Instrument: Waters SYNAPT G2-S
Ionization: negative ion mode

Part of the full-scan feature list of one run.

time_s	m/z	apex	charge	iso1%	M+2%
79	92.994	5.0e2	-	-	-
79	585.367	4.7e2	-	-	-
83	228.892	7.2e2	-	-	-
83	528.622	5.2e2	-	-	-
83	904.995	5.2e2	-	-	-
83	300.905	4.8e2	-	-	-
83	944.204	4.0e2	-	-	-
85	265.877	7.0e2	-	-	-
85	427.025	6.4e2	-	-	-
85	263.878	6.0e2	-	-	-
85	201.113	5.4e2	-	-	-
85	430.861	4.4e2	-	-	-
85	457.972	3.7e2	-	-	-
87	681.531	6.9e2	-	-	-
87	427.980	6.6e2	-	-	-
87	250.145	5.5e2	-	-	-
87	358.875	5.1e2	-	-	-
87	465.474	5.0e2	-	-	-
87	247.960	4.0e2	-	-	-
89	855.068	9.7e2	-	-	-
89	541.122	8.9e2	-	-	-
89	542.138	6.7e2	-	-	-
89	602.795	6.6e2	-	-	-
89	132.982	5.4e2	-	-	-
89	226.878	5.3e2	-	-	-
89	1030.221	5.3e2	-	-	-
89	100.934	4.3e2	-	-	-
89	1054.297	4.2e2	-	-	-
89	296.819	4.1e2	-	-	-
91	215.052	6.2e2	-	-	-
94	136.974	9.5e2	-	-	-
94	327.180	6.1e2	-	-	-
94	264.873	4.6e2	-	-	-
96	1057.254	8.7e2	-	-	-
96	296.845	6.6e2	-	-	-
96	457.472	5.9e2	-	-	-
98	593.097	7.1e2	-	-	-
98	593.161	5.9e2	-	-	-
98	176.951	5.3e2	-	-	-
100	421.489	5.8e2	-	-	-
102	159.979	4.6e2	-	-	-
105	335.862	7.4e2	-	-	-
105	628.750	4.2e2	-	-	-
107	252.903	5.1e2	-	-	-
109	294.182	4.7e2	-	-	-
